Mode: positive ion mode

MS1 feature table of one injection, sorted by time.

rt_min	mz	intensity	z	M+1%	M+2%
10.70	255.942	5.8e4	-	-	-
10.71	230.893	8.4e4	1	13	-
10.71	248.900	2.0e4	-	-	-
10.71	115.979	1.9e4	-	-	-
10.71	167.013	1.5e4	-	-	-
10.71	98.513	1.5e4	-	-	-
10.71	388.843	5.8e3	-	-	-
10.71	271.916	1.1e5	1	8	-
10.71	347.817	3.2e4	-	-	-
10.71	331.842	7.5e3	-	-	-
10.72	363.790	1.2e4	-	-	-
10.72	348.825	6.1e3	-	-	-
10.72	72.938	5.4e3	-	-	-
10.72	246.864	2.1e4	-	-	-
10.72	171.992	2.0e4	-	-	-
10.72	272.919	7.6e3	-	-	-
10.72	148.976	5.5e3	-	-	-
10.73	305.899	9.0e3	-	-	-
10.74	320.829	7.0e3	-	-	-
10.74	259.895	3.5e4	-	-	-
10.74	264.873	5.7e3	-	-	-
10.77	155.992	7.8e3	-	-	-
10.77	285.895	8.4e3	-	-	-
10.77	279.092	5.7e3	-	-	-
10.80	182.985	4.9e4	-	-	-
10.80	334.872	6.7e3	-	-	-
10.82	131.972	7.2e3	-	-	-
10.83	152.996	6.1e3	-	-	-
10.83	261.895	5.5e3	-	-	-
10.84	318.897	6.6e3	-	-	-
10.88	279.092	5.6e3	-	-	-
10.89	218.977	5.4e3	-	-	-
10.92	200.995	2.1e4	-	-	-
10.92	236.073	7.7e3	-	-	-
10.95	218.974	6.1e3	-	-	-
11.00	218.977	6.2e3	-	-	-
11.00	232.930	8.8e4	-	-	-
11.00	298.044	6.6e4	-	-	-
11.00	316.054	2.3e4	-	-	-
11.00	88.953	1.9e4	-	-	-
11.00	198.941	1.2e4	-	-	-
11.00	188.920	1.2e4	-	-	-
11.00	77.039	8.9e3	-	-	-
11.00	100.113	6.2e3	-	-	-
11.01	236.939	6.1e3	-	-	-
11.02	279.092	6.1e3	1	19	-
11.04	218.974	5.5e3	-	-	-
11.08	279.096	5.9e3	-	-	-
11.19	279.092	6.1e3	-	-	-
11.20	236.073	2.0e4	-	-	-
11.21	273.951	1.9e4	-	-	-
11.23	255.942	8.1e3	-	-	-
11.30	236.942	5.6e3	-	-	-
11.41	236.070	2.5e4	-	-	-
11.43	236.073	2.7e4	-	-	-
11.50	238.886	8.6e4	-	-	-
11.50	298.044	8.4e4	-	-	-
11.50	232.930	8.3e4	-	-	-
11.50	279.095	5.4e4	1	17	-
11.50	316.054	2.9e4	-	-	-
11.50	88.954	2.0e4	-	-	-
11.50	77.039	1.5e4	-	-	-
11.50	492.848	1.5e4	-	-	-
11.50	198.940	1.2e4	-	-	-
11.50	188.920	1.1e4	-	-	-
11.50	231.909	9.0e3	-	-	-
11.50	100.113	8.2e3	-	-	-
11.50	350.834	7.7e3	-	-	-
11.50	220.875	7.4e3	-	-	-
11.50	368.846	5.5e3	-	-	-
11.51	255.945	9.3e3	-	-	-
11.59	257.975	9.3e3	-	-	-
11.83	257.979	1.1e4	-	-	-
11.85	257.975	1.1e4	-	-	-
11.92	128.019	3.0e4	-	-	-
